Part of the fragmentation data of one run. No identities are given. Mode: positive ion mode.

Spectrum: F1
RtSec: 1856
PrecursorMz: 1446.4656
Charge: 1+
peaks:
  264.0868: 1.00
  160.0394: 0.61
  107.0496: 0.42
  459.1405: 0.34
  178.0500: 0.33
  265.0902: 0.08
  282.0974: 0.07
  161.0478: 0.07
  196.0607: 0.07
  460.1445: 0.05
  442.1377: 0.05
  184.0760: 0.02
  202.0499: 0.02

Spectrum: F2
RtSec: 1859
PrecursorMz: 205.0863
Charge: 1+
peaks:
  149.0235: 1.00
  163.9404: 0.12
  69.0707: 0.10
  87.0447: 0.08
  57.0708: 0.08
  123.1172: 0.08
  187.1119: 0.07
  149.1327: 0.06
  150.0269: 0.06
  159.1170: 0.06
  205.0862: 0.05
  109.1016: 0.05
  95.0861: 0.04
  121.1015: 0.04
  176.1152: 0.04
  128.9510: 0.04
  145.1013: 0.04
  105.0704: 0.04
  81.0706: 0.04
  107.0860: 0.03
  159.0805: 0.03
  169.1226: 0.03
  162.0997: 0.03
  131.0858: 0.03
  135.1170: 0.03
  169.0861: 0.03
  187.1482: 0.03
  119.0859: 0.02
  93.0704: 0.02
  125.1328: 0.02
  187.0759: 0.02
  133.1013: 0.02
  67.0551: 0.02
  83.0863: 0.02

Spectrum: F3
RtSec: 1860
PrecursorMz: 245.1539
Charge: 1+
peaks:
  245.1537: 1.00
  161.0962: 0.89
  173.1326: 0.88
  171.1170: 0.80
  175.1119: 0.70
  157.1013: 0.64
  227.1431: 0.60
  199.1119: 0.60
  203.1069: 0.58
  185.0963: 0.58
  187.1120: 0.47
  209.1325: 0.41
  143.0856: 0.37
  149.0963: 0.35
  107.0860: 0.34
  183.1170: 0.34
  185.1326: 0.34
  109.1017: 0.33
  125.0964: 0.32
  119.0859: 0.31
  201.1277: 0.31
  145.1013: 0.30
  189.1275: 0.30
  131.0856: 0.29
  71.0499: 0.28
  227.1067: 0.28
  121.1014: 0.27
  203.1431: 0.27
  175.1483: 0.26
  105.0704: 0.26
  81.0706: 0.25
  173.0966: 0.24
  95.0862: 0.24
  93.0705: 0.22
  181.1013: 0.22
  193.1224: 0.21

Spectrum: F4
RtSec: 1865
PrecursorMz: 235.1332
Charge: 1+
peaks:
  171.1170: 1.00
  189.1276: 0.74
  217.1226: 0.40
  83.0499: 0.20
  175.1120: 0.17
  199.1120: 0.16
  156.0936: 0.14
  161.0963: 0.13
  172.1203: 0.11
  119.0859: 0.11
  123.0808: 0.11
  171.0443: 0.09
  133.0651: 0.09
  190.1310: 0.09
  143.0858: 0.08
  101.0603: 0.08
  157.1017: 0.08
  161.1326: 0.07
  189.0915: 0.06
  147.1170: 0.06
  159.1171: 0.06
  235.1331: 0.06
  133.1015: 0.06
  69.0707: 0.06
  145.1014: 0.05
  188.0835: 0.05
  105.0704: 0.05
  147.0806: 0.05
  218.1262: 0.05
  199.1484: 0.04
  217.1589: 0.04
  131.0494: 0.04
  67.0551: 0.04
  187.1121: 0.04
  109.1016: 0.04
  107.0860: 0.04

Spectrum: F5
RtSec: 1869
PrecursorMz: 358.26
peaks:
  104.1075: 1.00
  201.1276: 0.94
  173.1327: 0.82
  322.2377: 0.75
  119.0859: 0.42
  135.1170: 0.26
  195.1383: 0.25
  304.2274: 0.23
  86.0971: 0.19
  340.2481: 0.19
  91.0549: 0.19
  211.1443: 0.17
  131.0858: 0.16
  159.1171: 0.16
  116.0710: 0.15
  173.0965: 0.15
  323.2408: 0.15
  115.0394: 0.14
  69.0707: 0.14
  149.1327: 0.12
  177.1276: 0.12
  128.1072: 0.12
  149.0236: 0.12
  87.0448: 0.11
  81.0706: 0.11
  175.1483: 0.10
  95.0862: 0.09
  237.1488: 0.09
  170.1177: 0.09
  107.0861: 0.08
  174.1360: 0.08
  70.0659: 0.08
  202.1310: 0.08
  187.1121: 0.07
  154.0864: 0.07
  145.1014: 0.06

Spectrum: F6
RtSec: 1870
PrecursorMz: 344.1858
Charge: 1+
peaks:
  173.1328: 1.00
  119.0860: 0.63
  201.1277: 0.63
  131.0858: 0.25
  173.0965: 0.22
  174.1360: 0.09
  145.1014: 0.08
  202.1310: 0.07
  172.0886: 0.06
  120.0893: 0.04
  183.1172: 0.03
  159.0808: 0.03
  158.1093: 0.02

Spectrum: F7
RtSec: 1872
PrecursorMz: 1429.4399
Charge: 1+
peaks:
  264.0868: 1.00
  107.0496: 0.64
  160.0395: 0.62
  178.0501: 0.44
  459.1404: 0.13
  161.0477: 0.12
  265.0902: 0.09
  554.1924: 0.07
  442.1372: 0.07
  136.0758: 0.05
  196.0607: 0.05
  147.0765: 0.04
  130.0500: 0.04
  282.0975: 0.03
  460.1437: 0.03
  597.2357: 0.03
  179.0533: 0.03
  471.1559: 0.03
  202.0500: 0.03
  162.0551: 0.03
  105.0340: 0.03
  555.1953: 0.03
  434.1360: 0.02
  282.1128: 0.02
  572.2033: 0.02

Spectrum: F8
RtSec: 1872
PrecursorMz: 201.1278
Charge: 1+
peaks:
  201.1276: 1.00
  173.1328: 0.88
  173.0965: 0.80
  119.0859: 0.77
  131.0858: 0.42
  172.0885: 0.35
  145.1014: 0.33
  137.0963: 0.12
  174.1360: 0.10
  95.0861: 0.10
  158.1093: 0.09
  183.1171: 0.08
  174.0997: 0.08
  128.1437: 0.07
  168.0936: 0.06
  159.0807: 0.06
  109.1016: 0.05
  155.0858: 0.05
  120.0892: 0.05
  186.1042: 0.04
  157.1017: 0.04
  165.0913: 0.03
  171.1170: 0.03
  144.0936: 0.03
  146.1047: 0.03
  93.0705: 0.02
  158.0728: 0.02
  105.0704: 0.02
  132.0893: 0.02
  145.0649: 0.02
  143.0857: 0.02
  155.1069: 0.02
  81.0706: 0.02

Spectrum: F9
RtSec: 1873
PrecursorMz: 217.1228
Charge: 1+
peaks:
  217.1225: 1.00
  171.1169: 0.88
  189.1275: 0.72
  69.0707: 0.59
  111.1172: 0.54
  137.0962: 0.28
  199.1119: 0.23
  188.0834: 0.21
  189.0914: 0.19
  165.0912: 0.17
  161.0962: 0.17
  119.0859: 0.16
  123.0807: 0.15
  95.0861: 0.13
  175.1120: 0.13
  156.0935: 0.13
  83.0498: 0.12
  143.0857: 0.12
  89.0603: 0.11
  183.1018: 0.11
  157.1015: 0.09
  190.1308: 0.09
  155.1068: 0.08
  109.1016: 0.08
  172.1203: 0.08
  145.1013: 0.08
  131.0858: 0.08
  147.0805: 0.07
  173.1328: 0.06
  95.0497: 0.06
  133.1014: 0.06
  199.1480: 0.06
  129.1276: 0.05
  161.1326: 0.05
  93.0704: 0.05
  187.1120: 0.05

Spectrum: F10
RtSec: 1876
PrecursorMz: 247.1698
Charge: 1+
peaks:
  175.1485: 1.00
  119.0860: 0.44
  173.1329: 0.24
  201.1279: 0.16
  247.1698: 0.15
  176.1518: 0.14
  159.1172: 0.13
  183.1173: 0.13
  229.1228: 0.12
  124.0874: 0.11
  211.1486: 0.11
  145.1015: 0.11
  185.1329: 0.10
  229.1592: 0.09
  171.1171: 0.08
  187.1485: 0.08
  173.0966: 0.07
  211.1122: 0.06
  199.1485: 0.06
  105.0705: 0.06
  109.1018: 0.06
  73.0292: 0.06
  157.1017: 0.05
  203.1437: 0.05
  107.0861: 0.05
  95.0862: 0.05
  143.0859: 0.05
  131.0859: 0.05
  201.1641: 0.05
  121.1016: 0.05
  177.1279: 0.05
  81.0707: 0.05
  169.1017: 0.05
  155.0858: 0.04
  133.1014: 0.04
  201.0915: 0.04

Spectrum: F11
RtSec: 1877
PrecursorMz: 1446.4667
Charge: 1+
peaks:
  264.0870: 1.00
  160.0396: 0.63
  107.0497: 0.47
  459.1409: 0.44
  178.0501: 0.35
  161.0480: 0.08
  265.0903: 0.07
  442.1382: 0.06
  460.1447: 0.06
  196.0607: 0.06
  282.0980: 0.05
  441.1309: 0.02
  202.0502: 0.02

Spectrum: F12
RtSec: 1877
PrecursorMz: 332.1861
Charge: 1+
peaks:
  116.0710: 1.00
  173.1327: 0.79
  201.1275: 0.67
  70.0659: 0.52
  119.0859: 0.50
  217.1225: 0.20
  175.1119: 0.18
  131.0857: 0.18
  173.0964: 0.16
  189.1275: 0.16
  171.1170: 0.15
  256.1333: 0.12
  199.1119: 0.10
  174.1360: 0.10
  145.1013: 0.10
  130.0865: 0.09
  157.1015: 0.07
  202.1309: 0.07
  83.0498: 0.07
  91.0548: 0.05
  114.0553: 0.05
  143.0857: 0.05
  161.0961: 0.05
  257.1173: 0.05
  161.1327: 0.05
  199.1482: 0.05
  147.1169: 0.04
  105.0703: 0.04
  120.0892: 0.04
  187.1120: 0.04
  183.1169: 0.04
  238.1229: 0.04
  332.1859: 0.04
  168.0657: 0.04
  159.1171: 0.04
  67.0550: 0.04

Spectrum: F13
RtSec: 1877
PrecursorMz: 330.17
peaks:
  91.0549: 1.00
  173.1328: 0.54
  149.0235: 0.50
  70.0659: 0.46
  119.0859: 0.32
  201.1276: 0.31
  114.0554: 0.28
  175.1120: 0.23
  98.9847: 0.21
  187.1120: 0.17
  173.0963: 0.17
  313.0710: 0.16
  131.0858: 0.13
  189.1276: 0.13
  171.1169: 0.13
  116.0710: 0.12
  217.1224: 0.10
  145.1014: 0.10
  215.1069: 0.10
  83.0499: 0.08
  199.1121: 0.07
  157.1014: 0.07
  159.1171: 0.06
  330.1698: 0.06
  111.0446: 0.06
  92.0582: 0.06
  159.0807: 0.05
  67.0550: 0.05
  215.1432: 0.04
  105.0704: 0.04
  174.1359: 0.04
  150.0266: 0.04
  147.0806: 0.04
  202.1313: 0.03
  172.0888: 0.03
  130.0865: 0.03

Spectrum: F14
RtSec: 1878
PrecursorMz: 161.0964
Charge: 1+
peaks:
  161.0963: 1.00
  133.0651: 0.61
  134.0684: 0.05
  119.0860: 0.02
  143.0859: 0.01

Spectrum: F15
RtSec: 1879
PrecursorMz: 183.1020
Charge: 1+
peaks:
  95.0861: 1.00
  109.1016: 0.60
  137.0962: 0.53
  165.0912: 0.40
  119.0859: 0.38
  105.0340: 0.36
  183.1019: 0.34
  98.9847: 0.32
  93.0705: 0.29
  67.0550: 0.23
  123.1171: 0.21
  113.9641: 0.20
  69.0343: 0.20
  81.0706: 0.20
  123.0807: 0.18
  127.0158: 0.18
  91.0549: 0.15
  165.1276: 0.14
  147.1170: 0.14
  147.0806: 0.12
  137.1327: 0.11
  71.0499: 0.11
  168.0935: 0.09
  95.0497: 0.09
  107.0860: 0.09
  99.0446: 0.08
  121.1015: 0.08
  155.0468: 0.07
  141.9587: 0.07
  69.0707: 0.07
  105.0704: 0.06
  79.0549: 0.06
  109.0652: 0.06
  113.0601: 0.06
  164.1152: 0.05
  83.0498: 0.05

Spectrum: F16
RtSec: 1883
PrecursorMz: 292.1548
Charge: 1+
peaks:
  149.1327: 1.00
  126.0189: 0.93
  292.1548: 0.45
  256.1334: 0.35
  185.1327: 0.28
  229.1226: 0.26
  274.1439: 0.22
  203.1434: 0.21
  175.1119: 0.21
  147.1169: 0.14
  133.1013: 0.12
  81.0706: 0.11
  100.0762: 0.11
  246.1491: 0.09
  93.0705: 0.08
  150.1359: 0.08
  116.0346: 0.08
  175.1483: 0.08
  107.0860: 0.08
  183.1171: 0.07
  169.1015: 0.07
  101.0603: 0.06
  214.0864: 0.06
  201.1273: 0.06
  135.1169: 0.06
  257.1369: 0.05
  228.1384: 0.05
  193.1592: 0.05
  157.1014: 0.05
  257.1181: 0.05
  145.1015: 0.05
  95.0861: 0.05
  98.0242: 0.05
  231.1385: 0.05
  105.0704: 0.05
  161.0962: 0.05

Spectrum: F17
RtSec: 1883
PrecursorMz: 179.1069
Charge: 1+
peaks:
  161.0963: 1.00
  59.0500: 0.57
  179.1069: 0.47
  119.0859: 0.43
  121.0652: 0.26
  162.0996: 0.11
  133.0650: 0.08
  91.0549: 0.05
  120.0893: 0.04
  105.0340: 0.02

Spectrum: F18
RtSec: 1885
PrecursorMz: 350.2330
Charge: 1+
peaks:
  116.0711: 1.00
  350.2325: 0.82
  332.2220: 0.38
  201.1277: 0.31
  173.1328: 0.28
  70.0660: 0.25
  114.0554: 0.18
  119.0860: 0.15
  304.2275: 0.11
  189.1641: 0.09
  95.0862: 0.08
  333.2253: 0.08
  117.0743: 0.06
  173.0964: 0.06
  74.0972: 0.06
  171.1172: 0.05
  133.1014: 0.05
  202.1311: 0.05
  186.0765: 0.05
  131.0858: 0.05
  199.1121: 0.05
  235.0887: 0.04
  147.1171: 0.04
  174.1361: 0.04
  109.1017: 0.03
  81.0706: 0.03
  191.1798: 0.03
  217.1588: 0.03
  149.1327: 0.02
  105.0704: 0.02
  135.1172: 0.02
  145.1015: 0.02
  314.1750: 0.02
  161.1329: 0.02
  179.1069: 0.02
  93.0705: 0.02

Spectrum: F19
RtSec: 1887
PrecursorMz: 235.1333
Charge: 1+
peaks:
  171.1170: 1.00
  189.1276: 0.94
  175.1120: 0.73
  171.0443: 0.66
  217.1226: 0.61
  83.0499: 0.35
  199.1120: 0.27
  161.0964: 0.22
  133.0650: 0.21
  67.0551: 0.21
  111.0445: 0.18
  161.1326: 0.18
  123.0808: 0.18
  199.0392: 0.18
  101.0603: 0.17
  119.0859: 0.16
  156.0936: 0.15
  69.0707: 0.12
  147.0806: 0.12
  157.1016: 0.12
  147.1170: 0.11
  172.1203: 0.11
  111.1173: 0.11
  190.1310: 0.10
  143.0858: 0.10
  133.1014: 0.10
  189.0916: 0.10
  145.1014: 0.10
  173.0964: 0.09
  218.1261: 0.09
  235.1332: 0.09
  176.1152: 0.08
  105.0704: 0.08
  95.0497: 0.07
  217.1589: 0.07
  172.0476: 0.07

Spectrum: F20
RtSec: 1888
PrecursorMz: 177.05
peaks:
  149.0235: 1.00
  161.0962: 0.18
  128.9510: 0.12
  59.0500: 0.09
  150.0268: 0.08
  135.9455: 0.06
  159.1169: 0.04
  159.0806: 0.03
  114.9719: 0.03
  101.0602: 0.03
  131.0858: 0.03
  158.9614: 0.03
  96.9615: 0.03
  107.9508: 0.02

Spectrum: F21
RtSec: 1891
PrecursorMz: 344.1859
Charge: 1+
peaks:
  173.1326: 1.00
  119.0859: 0.62
  201.1275: 0.61
  131.0857: 0.25
  173.0964: 0.21
  145.1013: 0.08
  174.1359: 0.08
  202.1309: 0.07
  172.0884: 0.06
  120.0892: 0.04
  183.1170: 0.03
  159.0806: 0.03
  101.0238: 0.02
  158.1092: 0.02

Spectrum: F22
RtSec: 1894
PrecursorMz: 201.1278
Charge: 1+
peaks:
  173.1328: 1.00
  119.0860: 1.00
  201.1277: 0.93
  173.0965: 0.73
  131.0859: 0.48
  145.1014: 0.34
  172.0885: 0.34
  137.0964: 0.29
  95.0862: 0.23
  128.1437: 0.14
  109.1017: 0.12
  158.1095: 0.11
  174.1362: 0.09
  183.1173: 0.08
  120.0893: 0.07
  93.0706: 0.07
  165.0912: 0.06
  174.0999: 0.06
  168.0939: 0.06
  186.1042: 0.05
  132.0891: 0.05
  67.0551: 0.04
  159.0808: 0.04
  157.1016: 0.04
  105.0704: 0.04
  155.0858: 0.04
  171.1171: 0.03
  144.0937: 0.03
  145.0650: 0.03
  73.0657: 0.03
  69.0344: 0.03
  138.0997: 0.03
  158.0730: 0.02
  146.1049: 0.02
  91.0549: 0.02
  81.0707: 0.02

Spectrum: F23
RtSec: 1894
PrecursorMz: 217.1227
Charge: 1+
peaks:
  217.1226: 1.00
  69.0707: 0.86
  111.1173: 0.78
  171.1170: 0.78
  189.1276: 0.60
  137.0963: 0.47
  175.1120: 0.36
  199.1120: 0.27
  165.0913: 0.25
  188.0835: 0.22
  189.0914: 0.22
  119.0859: 0.21
  95.0861: 0.20
  161.0963: 0.20
  143.0857: 0.18
  147.0806: 0.18
  83.0499: 0.17
  156.0936: 0.17
  157.1016: 0.17
  89.0604: 0.17
  183.1019: 0.15
  145.1014: 0.14
  155.1068: 0.13
  109.1017: 0.11
  131.0858: 0.11
  123.0808: 0.10
  199.1483: 0.09
  161.1327: 0.09
  67.0551: 0.08
  129.1276: 0.08
  93.0705: 0.08
  147.1170: 0.07
  133.1014: 0.07
  105.0704: 0.07
  190.1310: 0.06
  172.1203: 0.06

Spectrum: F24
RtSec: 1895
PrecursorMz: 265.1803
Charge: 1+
peaks:
  201.1275: 1.00
  175.1483: 0.74
  119.0859: 0.70
  173.1327: 0.66
  229.1225: 0.48
  159.1170: 0.46
  73.0292: 0.42
  183.1170: 0.36
  177.1275: 0.32
  116.0709: 0.27
  157.1014: 0.26
  219.1382: 0.25
  149.1326: 0.24
  145.1013: 0.23
  229.1589: 0.23
  211.1482: 0.20
  163.1118: 0.20
  185.1326: 0.16
  247.1694: 0.16
  173.0964: 0.15
  171.1169: 0.14
  247.1330: 0.13
  131.0858: 0.13
  187.1483: 0.13
  211.1119: 0.13
  202.1309: 0.13
  203.1433: 0.12
  105.0704: 0.12
  187.1120: 0.11
  174.1359: 0.10
  199.1483: 0.10
  121.1015: 0.10
  169.1013: 0.09
  81.0706: 0.09
  265.1800: 0.08
  176.1516: 0.08

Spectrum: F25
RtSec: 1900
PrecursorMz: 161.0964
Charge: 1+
peaks:
  161.0963: 1.00
  133.0650: 0.60
  134.0683: 0.05
  119.0859: 0.02
  143.0858: 0.02
  101.0602: 0.01
  105.0704: 0.01

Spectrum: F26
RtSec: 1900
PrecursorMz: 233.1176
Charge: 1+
peaks:
  233.1174: 1.00
  215.1069: 0.67
  187.1120: 0.59
  175.0755: 0.56
  205.1226: 0.55
  191.1068: 0.47
  173.0963: 0.41
  159.1170: 0.39
  145.1013: 0.35
  123.0807: 0.34
  159.0806: 0.26
  175.1119: 0.24
  197.0963: 0.23
  163.1119: 0.23
  187.1483: 0.19
  105.0704: 0.19
  131.0857: 0.19
  189.0912: 0.18
  215.1432: 0.17
  147.1169: 0.17
  177.0912: 0.17
  95.0861: 0.16
  157.1013: 0.15
  135.0806: 0.14
  111.0445: 0.14
  187.0757: 0.13
  149.0963: 0.13
  169.1013: 0.12
  177.1275: 0.12
  81.0706: 0.11
  191.0705: 0.11
  107.0860: 0.11
  147.0805: 0.11
  133.0650: 0.11
  109.1016: 0.10
  119.0859: 0.10

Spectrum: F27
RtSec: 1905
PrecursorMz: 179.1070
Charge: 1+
peaks:
  161.0963: 1.00
  59.0500: 0.52
  179.1069: 0.43
  119.0859: 0.40
  121.0651: 0.23
  105.0340: 0.12
  162.0995: 0.12
  133.0650: 0.07
  89.0604: 0.07
  91.0549: 0.05
  107.0708: 0.04
  120.0892: 0.04
  73.0292: 0.04
  163.1330: 0.03
  150.0268: 0.03
  161.0601: 0.02
  133.1014: 0.02

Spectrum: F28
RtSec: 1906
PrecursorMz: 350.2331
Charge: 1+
peaks:
  116.0711: 1.00
  350.2326: 0.79
  201.1277: 0.77
  173.1328: 0.72
  119.0859: 0.39
  332.2221: 0.36
  70.0660: 0.28
  114.0554: 0.19
  173.0965: 0.13
  202.1310: 0.13
  74.0972: 0.12
  131.0859: 0.12
  304.2273: 0.10
  174.1361: 0.10
  189.1641: 0.09
  95.0861: 0.08
  171.1172: 0.08
  333.2257: 0.08
  133.1014: 0.08
  186.0764: 0.07
  199.1121: 0.06
  147.1171: 0.06
  135.1171: 0.06
  117.0743: 0.06
  271.0603: 0.06
  175.1121: 0.05
  235.0885: 0.05
  314.1759: 0.05
  81.0706: 0.04
  145.1013: 0.04
  105.0704: 0.04
  120.0893: 0.04
  149.1328: 0.04
  126.0190: 0.03
  93.0705: 0.03
  121.1016: 0.03

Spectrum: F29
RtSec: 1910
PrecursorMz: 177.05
peaks:
  149.0235: 1.00
  128.9510: 0.15
  59.0500: 0.09
  135.9455: 0.07
  150.0268: 0.07
  114.9719: 0.05
  159.1170: 0.04
  96.9615: 0.04
  161.0962: 0.04
  159.0806: 0.04
  158.9615: 0.04
  131.0857: 0.03
  101.0602: 0.03
  107.9509: 0.03
  159.9460: 0.03

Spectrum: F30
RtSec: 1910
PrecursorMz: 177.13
peaks:
  149.0235: 1.00
  177.1276: 0.27
  128.9510: 0.15
  59.0500: 0.09
  150.0268: 0.08
  135.9456: 0.08
  161.0963: 0.05
  114.9719: 0.04
  159.1170: 0.04
  159.0806: 0.04
  158.9615: 0.04
  96.9615: 0.03
  131.0858: 0.03
  101.0603: 0.03
  159.9461: 0.03
  107.9509: 0.02

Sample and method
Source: Aspergillus aculeatus
Instrument: Q Exactive
Study: FAC-MS A terreus
